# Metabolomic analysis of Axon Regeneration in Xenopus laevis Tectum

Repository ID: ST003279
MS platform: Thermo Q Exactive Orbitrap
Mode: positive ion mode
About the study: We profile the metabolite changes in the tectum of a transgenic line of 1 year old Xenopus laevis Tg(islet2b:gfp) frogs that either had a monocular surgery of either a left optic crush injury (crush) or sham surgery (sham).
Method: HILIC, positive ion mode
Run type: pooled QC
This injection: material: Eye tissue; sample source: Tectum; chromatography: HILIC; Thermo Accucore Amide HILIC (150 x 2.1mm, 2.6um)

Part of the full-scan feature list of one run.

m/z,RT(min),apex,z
74.0974,3.69,5.1e4,-
302.1949,3.69,4.7e4,-
213.1048,3.69,4.5e4,-
687.9316,3.71,4.0e5,-
880.5089,3.71,3.8e5,1
195.1485,3.71,3.3e5,-
480.3066,3.71,2.9e5,-
528.3067,3.71,1.7e5,1
378.1966,3.71,1.5e5,-
186.1499,3.71,8.2e4,-
478.2911,3.71,6.8e4,-
555.3621,3.71,6.5e4,-
178.1333,3.71,6.5e4,-
666.9212,3.71,5.7e4,-
184.1689,3.71,5.0e4,-
530.3221,3.71,4.9e4,-
385.3773,3.71,4.7e4,-
136.0865,3.71,4.5e4,-
181.1329,3.73,1.2e5,-
584.3542,3.73,7.5e4,-
216.1951,3.73,6.7e4,-
331.3217,3.73,6.3e4,-
157.1331,3.73,5.9e4,-
330.2990,3.73,4.9e4,-
180.1376,3.73,3.9e4,-
184.0725,3.75,8.6e4,-
493.6485,3.75,8.6e4,3
245.1275,3.75,6.9e4,-
188.1638,3.75,3.8e4,-
549.2759,3.75,3.1e4,-
236.1498,3.77,1.7e5,-
666.4198,3.77,1.6e5,-
688.9344,3.77,8.0e4,-
481.3100,3.77,6.7e4,-
357.3461,3.77,5.2e4,-
127.1308,3.79,3.8e5,-
732.4592,3.79,2.1e5,-
808.5824,3.79,2.1e5,-
210.1481,3.79,2.0e5,-
454.2911,3.79,1.7e5,1
482.3223,3.79,1.6e5,1
644.4067,3.79,1.5e5,-
452.2754,3.79,1.1e5,-
606.3671,3.79,1.0e5,-
252.1432,3.79,9.1e4,-
225.1589,3.79,6.8e4,-
703.5723,3.79,6.2e4,-
883.5289,3.79,5.6e4,-
116.1433,3.79,4.8e4,-
590.3194,3.79,4.4e4,-
562.3412,3.79,4.4e4,-
363.2758,3.79,4.2e4,-
379.2000,3.79,4.1e4,-
190.1067,3.79,3.3e4,-
101.1075,3.81,1.7e5,-
100.1139,3.81,1.5e5,-
166.0857,3.83,4.5e4,-
144.9817,3.85,3.9e5,-
88.1124,3.86,3.0e5,-
710.4461,3.86,2.5e5,-
570.3535,3.86,2.2e5,1
127.0863,3.86,1.6e5,-
144.1378,3.86,1.5e5,-
508.3240,3.86,1.3e5,3
153.1381,3.86,1.1e5,-
732.9601,3.86,8.9e4,-
836.5399,3.86,8.7e4,-
101.1092,3.86,6.0e4,-
128.1431,3.86,6.0e4,-
240.2312,3.86,5.4e4,-
650.8951,3.86,4.7e4,-
301.2749,3.86,4.6e4,-
572.3691,3.86,4.2e4,-
121.9742,3.86,4.0e4,-
538.0091,3.89,1.7e5,-
124.1118,3.89,1.1e5,-
342.3354,3.89,1.0e5,-
191.1536,3.89,6.2e4,-
309.2453,3.93,3.6e4,-
524.3693,3.95,3.9e5,1
841.5212,3.95,3.5e5,2
143.1175,3.95,3.2e5,-
863.5343,3.95,3.1e5,2
155.1173,3.95,3.0e5,-
468.3068,3.95,2.4e5,1
184.0727,3.95,1.7e5,-
299.3126,3.95,1.4e5,-
105.1104,3.95,1.3e5,-
343.2942,3.95,1.2e5,-
492.3067,3.95,1.2e5,-
508.3379,3.95,1.2e5,-
83.0858,3.95,1.1e5,-
516.3046,3.95,1.1e5,-
664.4606,3.95,9.3e4,-
546.3534,3.95,9.0e4,-
716.4327,3.95,8.0e4,2
694.4197,3.95,7.6e4,-
672.4063,3.95,7.4e4,-
165.1381,3.95,7.0e4,-
335.2446,3.95,7.0e4,-
103.1249,3.95,6.6e4,-
837.5437,3.95,6.0e4,-
88.0953,3.95,3.3e4,-
152.0562,3.97,3.6e5,-
202.1792,3.97,3.5e5,-
537.6745,3.97,2.7e5,-
552.3499,3.97,2.1e5,3
114.1277,3.97,2.1e5,-
567.0253,3.97,2.1e5,3
159.1568,3.97,1.9e5,-
522.9993,3.97,1.9e5,3
581.7006,3.97,1.9e5,-
167.1174,3.97,1.8e5,-
166.1221,3.97,1.1e5,-
518.3213,3.97,1.0e5,-
210.1593,3.97,1.0e5,-
538.3433,3.97,1.0e5,-
508.3742,3.97,9.4e4,-
650.3933,3.97,8.0e4,-
362.2522,3.97,7.4e4,-
226.1277,3.97,7.1e4,-
628.3805,3.97,7.0e4,-
74.0979,3.97,7.0e4,-
345.3099,3.97,6.4e4,-
197.1133,3.97,5.4e4,-
774.5404,3.97,4.7e4,-
197.1278,3.97,4.5e4,-
350.3251,3.97,3.8e4,-
157.0967,3.97,3.2e4,-
74.0962,3.99,1.7e5,-
83.0635,4.03,2.0e5,-
91.1135,4.03,4.0e4,-
270.0904,4.05,6.0e4,-
198.1118,4.05,5.3e4,-
224.1849,4.05,5.0e4,-
94.0654,4.05,3.3e4,-
833.5856,4.09,5.0e4,-
596.3762,4.10,1.6e5,-
611.3859,4.10,1.3e5,-
886.0490,4.10,1.3e5,2
352.1811,4.10,1.3e5,-
582.0351,4.10,1.2e5,3
567.6940,4.10,1.1e5,-
625.7267,4.10,9.9e4,-
315.2631,4.10,8.3e4,-
951.5863,4.10,6.7e4,-
611.7204,4.10,6.4e4,-
930.5768,4.10,6.0e4,-
294.2264,4.10,4.6e4,-
125.0707,4.10,4.5e4,-
672.9081,4.10,4.2e4,-
128.1067,4.10,3.8e4,-
252.1876,4.10,3.0e4,-
159.1123,4.12,1.1e5,-
314.1446,4.12,5.5e4,-
206.0821,4.12,3.6e4,-
137.1183,4.14,2.9e4,-
83.0564,4.16,1.6e5,-
611.0515,4.16,1.2e5,-
206.1744,4.16,6.2e4,-
182.1282,4.18,2.0e5,-
885.5473,4.18,1.9e5,-
135.1139,4.18,1.8e5,-
99.0919,4.18,1.5e5,-
247.2088,4.18,1.4e5,-
596.7104,4.18,1.3e5,3
907.5605,4.18,1.2e5,2
112.0950,4.18,1.0e5,-
808.5823,4.18,7.8e4,-
317.2787,4.18,7.7e4,-
204.1847,4.18,5.4e4,-
177.1381,4.18,3.6e4,-
83.0686,4.20,1.0e5,-
626.3950,4.20,7.7e4,-
184.1439,4.20,6.9e4,-
158.1283,4.20,4.3e4,-
197.1642,4.20,4.3e4,-
131.1621,4.20,4.2e4,-
144.1127,4.20,3.6e4,-
929.5732,4.24,1.3e5,2
130.0972,4.24,1.1e5,-
73.0765,4.24,7.9e4,-
202.1844,4.24,7.4e4,-
640.4022,4.24,7.1e4,3
952.0880,4.24,7.0e4,-
114.1039,4.24,6.9e4,-
973.5992,4.24,6.4e4,2
592.2624,4.24,5.9e4,-
554.3909,4.24,5.8e4,-
580.4064,4.24,5.8e4,-
317.1484,4.24,4.9e4,-
178.1432,4.24,4.6e4,-
185.1642,4.24,4.5e4,-
196.1568,4.24,4.4e4,-
330.3104,4.24,4.1e4,-
233.2004,4.24,4.1e4,-
268.1315,4.24,3.8e4,-
577.4120,4.24,3.5e4,-
342.2110,4.24,3.4e4,-
296.2089,4.26,3.8e5,-
141.1018,4.26,3.0e5,-
135.0146,4.26,1.5e5,-
170.1282,4.26,1.5e5,-
195.0983,4.26,1.2e5,-
158.1171,4.26,1.1e5,-
626.0613,4.26,1.1e5,-
295.1278,4.26,1.1e5,-
165.0250,4.26,9.4e4,-
180.1085,4.26,8.8e4,-
178.1221,4.26,7.0e4,-
524.2965,4.26,6.5e4,-
152.1065,4.26,6.4e4,-
546.2807,4.26,6.1e4,-
552.3749,4.26,5.7e4,-
669.7526,4.26,5.0e4,-
439.3280,4.26,4.5e4,-
252.1828,4.26,4.2e4,-
263.0879,4.26,3.6e4,-
298.2059,4.28,1.3e5,-
172.1690,4.28,7.9e4,-
342.3354,4.28,6.7e4,-
183.1123,4.28,6.6e4,-
655.4119,4.28,5.0e4,-
211.1433,4.28,3.3e4,-
572.2966,4.29,9.3e4,-
126.0660,4.29,4.0e4,-
173.1280,4.29,4.0e4,-
154.0930,4.31,9.7e4,-
297.2122,4.32,6.3e4,-
322.2398,4.34,1.6e5,-
140.0945,4.34,5.8e4,-
168.1256,4.36,1.8e5,-
212.1517,4.36,1.2e5,-
170.1227,4.36,6.7e4,-
176.1276,4.36,3.5e4,-
179.1480,4.37,7.6e4,-
128.1180,4.37,5.1e4,-
168.1126,4.39,3.5e5,-
427.2443,4.39,8.7e4,-
328.2317,4.39,6.2e4,-
154.0970,4.39,5.3e4,-
202.1844,4.39,4.3e4,-
160.1327,4.41,1.7e5,-
123.0915,4.41,1.2e5,-
130.1224,4.41,1.2e5,-
224.1750,4.41,1.1e5,-
154.0849,4.41,1.0e5,-
246.1691,4.41,9.1e4,-
135.0913,4.41,8.8e4,-
218.1856,4.41,7.8e4,-
150.0770,4.41,6.7e4,-
114.1043,4.41,5.6e4,-
132.1380,4.41,5.1e4,-
119.1196,4.41,4.9e4,-
319.2944,4.41,4.6e4,-
496.2652,4.41,4.6e4,-
230.1644,4.41,4.4e4,-
130.1053,4.41,3.9e4,-
276.2160,4.41,3.8e4,-
254.1396,4.43,9.6e4,-
211.1301,4.43,6.3e4,-
215.9827,4.43,4.6e4,-
485.3568,4.45,3.3e5,-
153.1017,4.45,2.9e5,-
441.3307,4.45,1.1e5,-
85.0674,4.45,6.3e4,-
477.3076,4.45,4.4e4,-
521.3335,4.47,3.1e5,1
232.1147,4.47,2.7e5,-
100.0395,4.47,2.2e5,-
84.0811,4.47,2.0e5,-
125.0707,4.47,7.6e4,-
384.7706,4.47,6.8e4,2
243.6838,4.47,5.8e4,-
137.1183,4.47,3.8e4,-
124.0966,4.50,2.2e5,-
165.0504,4.50,1.3e5,-
106.0526,4.50,6.9e4,-
585.3725,4.50,5.3e4,-
308.1006,4.50,4.2e4,-
258.2782,4.50,3.3e4,-
122.0963,4.52,3.3e5,-
134.0808,4.52,3.1e5,-
120.0555,4.52,2.7e5,-
122.0810,4.52,2.2e5,-
136.1117,4.52,2.2e5,-
104.0708,4.52,1.8e5,-
238.1276,4.52,1.7e5,-
225.0712,4.52,1.6e5,-
103.0585,4.52,1.4e5,-
192.1224,4.52,1.0e5,-
114.0913,4.52,9.9e4,-
130.0860,4.52,9.6e4,-
82.0422,4.52,8.7e4,-
220.2053,4.52,8.6e4,-
86.0240,4.52,7.2e4,-
86.0604,4.52,6.6e4,-
151.0610,4.52,6.1e4,-
90.0553,4.52,5.6e4,-
128.1067,4.52,5.6e4,-
137.1070,4.52,5.6e4,-
121.9742,4.52,5.4e4,-
240.0269,4.52,5.3e4,-
143.0811,4.52,5.2e4,-
224.1848,4.52,5.1e4,-
164.1429,4.52,5.0e4,-
236.1120,4.52,4.9e4,-
322.2940,4.52,4.5e4,-
269.2142,4.52,3.8e4,-
294.2265,4.52,3.7e4,-
213.1519,4.52,3.2e4,-
199.0005,4.54,3.1e5,-
96.0558,4.54,2.9e5,-
79.0295,4.54,1.6e5,-
200.9960,4.54,1.4e5,-
607.9464,4.54,1.2e5,-
116.0705,4.54,1.2e5,-
87.0556,4.54,1.1e5,-
227.0332,4.54,1.1e5,-
210.1393,4.54,8.3e4,-
206.0769,4.54,8.3e4,-
96.0576,4.54,7.5e4,-
146.0807,4.54,7.1e4,-
142.1587,4.54,6.4e4,-
117.1022,4.54,4.9e4,-
75.0558,4.54,4.3e4,-
99.0555,4.54,4.2e4,-
336.3095,4.54,4.2e4,-
147.1124,4.54,3.4e4,-
131.0812,4.56,3.3e5,-
206.1018,4.56,2.0e5,-
237.0296,4.56,1.9e5,-
296.2421,4.56,1.4e5,-
212.9853,4.56,1.3e5,-
169.0966,4.56,1.1e5,-
171.1123,4.56,1.0e5,-
486.3600,4.56,8.5e4,-
181.9876,4.56,7.8e4,-
150.0769,4.56,6.3e4,-
100.0759,4.56,6.2e4,-
214.9823,4.56,5.0e4,-
208.0387,4.56,4.9e4,-
211.1389,4.56,4.6e4,-
211.1433,4.56,3.7e4,-
284.1693,4.56,3.7e4,-
238.1641,4.56,3.6e4,-
223.0577,4.56,2.9e4,-
67.0296,4.58,1.3e5,-
176.0912,4.58,1.3e5,-
190.1068,4.58,8.9e4,-
98.0966,4.58,7.6e4,-
205.1428,4.58,6.7e4,-
326.0732,4.58,6.4e4,-
252.1433,4.58,5.0e4,-
128.1431,4.58,4.7e4,-
252.1878,4.58,4.6e4,-
164.1275,4.58,4.6e4,-
165.1381,4.58,4.1e4,-
83.0808,4.60,1.1e5,-
240.1433,4.60,1.1e5,-
300.2766,4.60,6.5e4,-
164.1065,4.60,3.5e4,-
85.0764,4.62,3.3e5,-
273.1662,4.62,2.8e5,1
157.0967,4.62,2.7e5,-
278.0661,4.62,2.1e5,-
89.0794,4.62,1.9e5,-
74.0980,4.62,1.8e5,-
115.0865,4.62,1.6e5,-
169.1330,4.62,1.5e5,-
109.0760,4.62,1.3e5,-
319.1352,4.62,1.3e5,-
74.0959,4.62,1.2e5,-
402.2320,4.62,9.2e4,-
180.1740,4.62,9.0e4,-
138.0909,4.62,8.9e4,-
446.2581,4.62,7.8e4,-
126.1105,4.62,7.2e4,-
358.2058,4.62,7.1e4,-
314.1797,4.62,6.3e4,-
85.0400,4.62,6.3e4,-
197.1279,4.62,5.2e4,-
156.1127,4.62,5.1e4,-
462.3478,4.62,5.1e4,-
407.1872,4.62,5.1e4,-
89.0712,4.62,5.1e4,-
286.3094,4.62,4.7e4,-
230.2107,4.62,4.6e4,-
160.0963,4.64,3.8e5,-
72.0813,4.64,2.4e5,-
164.0913,4.64,2.1e5,-
221.1690,4.64,9.1e4,-
163.1224,4.64,7.4e4,-
141.1130,4.64,6.4e4,-
304.2471,4.64,5.4e4,-
174.1484,4.64,5.3e4,-
104.0468,4.64,5.3e4,-
202.1431,4.64,3.0e4,-
124.0755,4.66,2.9e5,-
302.1951,4.66,1.9e5,-
